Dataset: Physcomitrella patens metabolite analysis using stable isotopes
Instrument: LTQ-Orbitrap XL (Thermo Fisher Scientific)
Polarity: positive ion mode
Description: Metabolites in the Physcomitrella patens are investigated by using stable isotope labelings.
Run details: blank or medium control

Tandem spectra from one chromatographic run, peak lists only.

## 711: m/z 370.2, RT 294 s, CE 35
large:
324.9 329.1 346.6 352.0 354.9
small:
241.1 255.2 278.1 280.1 282.1 283.1 291.4 297.9 308.4 310.1 311.5 312.1 327.1 328.5 330.1 331.9 335.1 341.7 342.8 348.5 349.8 352.9 356.0

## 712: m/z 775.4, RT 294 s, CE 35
large:
619.5 647.6 731.4

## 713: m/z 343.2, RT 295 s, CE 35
large:
302.1 325.1
small:
154.2 162.8 205.0 234.4 236.0 261.1 261.9 270.9 280.3 281.0 297.4 298.0 299.8 303.1 305.3 311.0 312.5 316.3 318.8 319.8 321.1 326.0 327.1 328.3 329.0 343.0

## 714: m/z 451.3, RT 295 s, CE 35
large:
334.9 405.0 409.9 411.2 412.8 414.9 416.8 432.8 435.3 437.1
small:
222.8 235.8 279.4 319.1 337.2 342.2 359.4 387.7 392.8 406.1 407.6 409.1 420.7 425.8 426.9 428.0 429.0 436.0

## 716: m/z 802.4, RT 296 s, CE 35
large:
369.1 369.7 477.2 584.5 585.2
small:
260.9 261.8 367.9 473.3 474.8 476.1 575.5 578.4 582.3 583.4 585.8 669.6 690.4 692.3 693.2 782.5

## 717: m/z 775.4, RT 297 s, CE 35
large:
612.6 743.9
small:
759.0

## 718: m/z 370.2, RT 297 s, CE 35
large:
310.9 323.9 325.0 327.0 328.9 351.9
small:
133.3 252.3 254.3 261.8 278.0 280.2 281.7 297.3 309.1 310.2 312.0 330.2 333.5 334.3 341.2 347.1 347.8 353.1 354.0 355.0 356.0 358.8

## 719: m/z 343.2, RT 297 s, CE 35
large:
297.1 298.1 302.0 325.1 328.1
small:
119.1 203.2 218.2 219.0 225.2 227.3 234.8 245.4 261.8 272.0 280.1 282.9 284.2 299.1 302.8 306.9 311.0 315.0 316.1 316.7 319.7 325.9 327.1

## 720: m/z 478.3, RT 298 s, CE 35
large:
386.5 437.0 455.7 459.8 460.7
small:
273.4 284.3 285.3 288.2 288.9 301.0 309.4 323.2 368.3 369.3 390.4 392.9 398.1 411.0 422.8 431.8 432.9 436.2 439.9 441.9 443.0 450.9 463.1

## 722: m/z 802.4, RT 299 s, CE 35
large:
369.6 476.7 477.3 583.8 584.5 585.3
small:
261.1 261.8 366.5 367.8 368.7 472.8 474.0 474.7 475.7 478.1 582.8 586.1 691.8 692.4 693.1 693.7 719.2 762.2 783.4 792.5

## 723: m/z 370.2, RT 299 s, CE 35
large:
325.2 329.0 352.0 354.4
small:
131.1 251.1 261.8 275.8 280.2 284.0 307.2 309.8 311.0 327.1 328.3 329.9 332.0 334.0 334.9 340.0 341.2 347.0 350.2 353.1 355.3 356.0 368.0 370.0

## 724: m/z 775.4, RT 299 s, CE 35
large:
738.1 757.0

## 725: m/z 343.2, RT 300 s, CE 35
large:
325.1
small:
126.9 179.1 181.1 230.9 234.7 251.0 261.5 263.2 269.1 280.3 284.8 297.1 298.0 302.0 303.1 311.0 314.6 315.3 319.9 322.9 326.2 327.0 328.2 329.1 331.7 334.5 342.8

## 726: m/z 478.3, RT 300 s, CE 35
large:
406.7 414.8 436.9 459.9
small:
284.3 288.8 292.8 347.9 375.1 381.2 396.5 399.0 408.8 418.9 422.4 431.6 432.9 434.8 437.9 440.0 449.9 451.1 453.7 455.7 457.6 460.8 463.4 476.2

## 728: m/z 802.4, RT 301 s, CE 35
large:
369.4 476.6 477.4 584.0 584.8 585.6
small:
260.2 261.0 261.8 365.4 367.7 368.5 473.2 474.4 475.6 581.9 582.9 689.4 690.3 691.2 691.9 692.8 756.1

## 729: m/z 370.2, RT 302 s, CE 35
large:
324.3 325.1 328.9 351.8 353.1 354.9
small:
203.1 258.0 261.4 266.9 275.9 282.1 288.6 300.5 307.2 310.3 311.5 314.1 318.8 327.0 327.8 330.1 334.1 341.6 343.2 356.0 363.0 370.4

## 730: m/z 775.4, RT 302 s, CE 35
large:
580.7 687.4 739.1 752.7
small:
759.3

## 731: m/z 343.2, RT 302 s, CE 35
large:
297.2 302.0 325.1
small:
163.6 173.6 193.0 217.1 227.5 229.1 231.5 239.2 253.2 261.6 268.1 282.8 298.2 299.9 301.3 306.7 313.1 315.4 316.1 319.7 322.8 326.1 327.2 328.7 343.4

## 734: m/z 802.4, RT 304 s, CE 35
large:
261.9 369.5 476.1 476.8 477.5 583.8 584.4 585.4
small:
261.2 368.0 368.6 473.8 475.0 572.4 579.4 581.1 581.8 582.4 583.2 689.6 690.7 691.7 692.7 693.6 739.5 776.9 779.1 786.1

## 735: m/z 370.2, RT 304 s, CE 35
large:
324.1 325.1 327.1 328.9 352.0 355.0
small:
153.3 176.3 177.2 193.1 195.1 228.8 254.1 269.2 273.5 278.2 281.0 290.8 307.4 310.4 311.2 342.7 347.7 351.1 353.2 354.4 356.2 368.2

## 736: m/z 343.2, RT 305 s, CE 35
large:
297.1 302.1 325.0
small:
235.0 239.2 253.2 261.4 264.1 279.3 280.4 285.1 293.9 300.9 302.9 306.3 309.1 311.0 312.0 313.5 315.6 320.6 325.9 326.6 327.4 328.2 328.9 334.2 343.1

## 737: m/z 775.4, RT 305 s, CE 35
large:
687.8 752.2

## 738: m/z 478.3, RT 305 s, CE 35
large:
432.0 433.1 436.9 437.8 454.7 459.7 460.4 463.6
small:
237.0 303.2 350.0 352.1 353.1 361.1 377.8 390.8 414.7 417.4 419.3 428.0 434.8 435.5 442.1 461.2 465.7

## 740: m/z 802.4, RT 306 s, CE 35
large:
369.5 476.2 477.2 584.4 585.3
small:
261.2 261.9 341.1 366.5 367.5 368.6 470.4 471.4 472.7 474.0 475.2 478.2 579.1 581.4 582.2 583.5 586.1 691.1 692.4 693.1 709.5 756.9 761.4

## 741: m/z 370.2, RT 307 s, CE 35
large:
324.1 325.2 326.9 328.9 351.9 355.0
small:
224.7 243.9 250.0 251.4 261.4 264.0 277.9 280.1 289.0 299.0 307.2 311.4 313.2 315.0 334.4 335.1 338.1 341.9 346.0 353.1 354.1 361.4

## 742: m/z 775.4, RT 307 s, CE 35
large:
267.2 757.4
small:
698.7 755.8

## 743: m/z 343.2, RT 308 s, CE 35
large:
298.1 302.0 325.1 326.9
small:
147.3 176.0 186.0 191.0 227.2 231.0 234.6 261.2 261.9 269.2 279.5 281.1 286.8 296.4 297.2 298.8 303.0 307.7 311.2 320.5 328.1 329.2 334.7 343.6

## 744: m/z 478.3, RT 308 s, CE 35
large:
435.7 436.9 459.9 463.6
small:
213.2 250.9 255.1 295.9 309.8 314.1 316.9 333.9 341.3 352.0 390.2 396.8 419.2 431.9 433.0 434.0 437.8 441.7 444.9 450.3 451.4 454.8 458.7 461.2

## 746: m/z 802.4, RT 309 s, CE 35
large:
261.7 368.9 369.7 476.3 477.4 583.8 584.9 585.6
small:
262.4 367.6 468.8 474.1 475.1 578.2 580.4 581.6 582.5 583.1 586.3 690.8 691.7 692.6 693.6 765.3 778.5

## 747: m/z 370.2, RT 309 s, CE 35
large:
324.9 328.8 352.0 355.0
small:
155.2 239.1 276.0 277.6 289.0 295.2 307.2 311.0 312.0 312.6 314.3 319.8 326.1 327.1 332.0 334.3 334.9 342.9 346.6 349.6 353.0 354.1 356.0 369.9

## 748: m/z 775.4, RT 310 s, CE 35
large:
712.6

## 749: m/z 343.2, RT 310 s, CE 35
large:
261.2 298.2 302.0 310.6 325.0 326.0 327.2
small:
185.2 213.1 215.1 244.3 256.1 259.8 261.9 280.0 285.3 287.2 296.9 299.1 303.1 306.9 312.4 314.8 315.8 319.8 328.0 329.1 334.3

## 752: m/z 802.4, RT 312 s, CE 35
large:
368.8 369.6 477.2 583.9 585.0
small:
261.0 261.9 367.8 472.9 474.4 475.6 476.3 580.0 581.7 583.1 585.8 690.9 692.2 693.3 760.2 762.0

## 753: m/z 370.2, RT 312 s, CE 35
large:
325.1 327.2 328.9 352.1 352.9 355.0
small:
176.9 207.1 227.2 243.0 261.8 278.0 289.7 307.1 311.2 312.2 324.1 326.3 327.9 330.0 333.8 335.0 342.7 343.3 346.7 351.5 354.3 360.8

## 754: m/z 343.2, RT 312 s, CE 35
large:
297.2 301.8 325.0
small:
127.1 145.0 153.5 205.0 234.2 234.8 247.1 249.2 251.0 261.0 261.8 269.2 270.8 279.3 280.3 283.0 298.0 299.1 307.2 311.1 326.1 327.2 328.1 329.1 343.1

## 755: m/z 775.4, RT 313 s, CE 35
large:
712.8 713.7

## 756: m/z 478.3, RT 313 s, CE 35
large:
309.9 370.8 431.8 433.1 436.9 454.4 457.2 458.9 460.0 460.8 463.2
small:
233.3 288.7 316.9 339.6 350.9 353.1 365.1 369.3 388.1 390.0 407.1 414.4 434.6 442.3 443.5 449.4 463.8

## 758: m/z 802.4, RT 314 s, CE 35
large:
261.7 368.7 369.5 476.5 477.3 584.3 585.4
small:
262.3 367.7 370.3 473.0 474.1 475.0 580.0 581.5 582.4 583.1 690.2 691.2 692.4 693.1 713.2 722.8 729.6 738.9 755.7 759.9 786.7

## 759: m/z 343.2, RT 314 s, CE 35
large:
325.0
small:
181.6 202.3 234.9 245.2 251.2 253.3 260.8 261.8 269.0 271.1 283.0 285.1 295.4 297.0 298.1 299.2 300.9 301.9 306.2 308.0 309.9 311.0 319.9 323.1 326.1 327.1 328.0

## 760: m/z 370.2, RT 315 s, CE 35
large:
325.2 329.0 352.0 354.2 355.0
small:
151.1 177.0 217.1 242.2 243.3 244.1 261.9 278.2 280.1 296.1 304.0 307.1 310.1 311.3 324.1 327.1 341.5 345.8 346.9 353.1 356.1 361.2 370.0

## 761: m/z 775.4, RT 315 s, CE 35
large:
686.8 690.7 724.5 729.3 739.4
small:
737.7

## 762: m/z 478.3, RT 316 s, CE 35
large:
254.7 330.9 351.9 389.3 391.9 396.6 415.1 431.3 432.0 432.8 433.4 435.6 437.0 438.0 439.8 449.4 450.7 459.9 463.0
small:
192.8 263.9 288.3 405.0 406.1 441.9 460.8 464.0

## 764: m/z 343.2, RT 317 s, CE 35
large:
234.5 261.0 261.8 297.1 298.1 300.9 301.9 303.0 324.1 325.0 325.9 326.9
small:
127.0 230.9 252.2 278.9 283.0 296.1 299.2 310.3 314.0 315.8 319.1 319.9 321.8 328.1 329.0 334.4

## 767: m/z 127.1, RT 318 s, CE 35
large:
109.1
small:
57.1 71.2 81.1 83.1 85.0 86.0 90.7 91.3 95.2 97.2 99.1 107.0 110.1 115.3 117.6

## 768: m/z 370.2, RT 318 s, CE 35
large:
325.1 327.2 328.5 329.1 351.9
small:
173.3 202.0 236.9 269.1 277.8 285.8 294.7 307.3 311.4 312.2 323.2 324.0 342.6 344.4 346.5 352.7 353.3 354.5 355.3 356.1 358.0 359.2 360.7

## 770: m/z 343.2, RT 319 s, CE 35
large:
234.8 261.7 296.1 297.1 298.1 300.9 302.0 303.0 323.9 325.0 326.0 327.1
small:
194.2 231.8 234.2 260.7 269.5 279.0 299.2 305.8 309.8 314.0 318.9 319.9 328.3 329.1 333.3 343.3

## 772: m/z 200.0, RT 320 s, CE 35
large:
158.9
small:
74.2 100.0 176.8 182.1

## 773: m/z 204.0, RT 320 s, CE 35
large:
163.0
small:
158.0 160.1 176.2 181.0 183.4 186.0 187.0

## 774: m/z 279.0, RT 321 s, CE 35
large:
205.0 237.8 260.9
small:
123.2 149.1 167.1 179.2 193.0 196.1 201.2 207.1 209.0 221.1 222.2 223.1 233.0 234.5 235.2 238.9 243.2 251.2 252.9 255.7 263.2 264.0 278.9

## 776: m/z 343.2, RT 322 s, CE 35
large:
234.9 261.7 297.1 298.0 301.1 301.9 324.1 325.0 325.9 327.0
small:
234.3 260.7 269.2 279.2 281.1 296.0 298.9 300.4 303.0 312.2 314.0 314.8 318.5 319.4 322.8 327.9 329.1 330.6

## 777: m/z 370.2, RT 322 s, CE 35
large:
325.1 329.0 351.1 351.7 353.5 354.7 356.0
small:
149.1 154.0 278.3 280.5 282.8 290.0 307.1 310.7 311.4 324.0 326.0 327.0 330.0 334.2 335.0 338.7 340.0 341.5 343.3 346.4 352.7
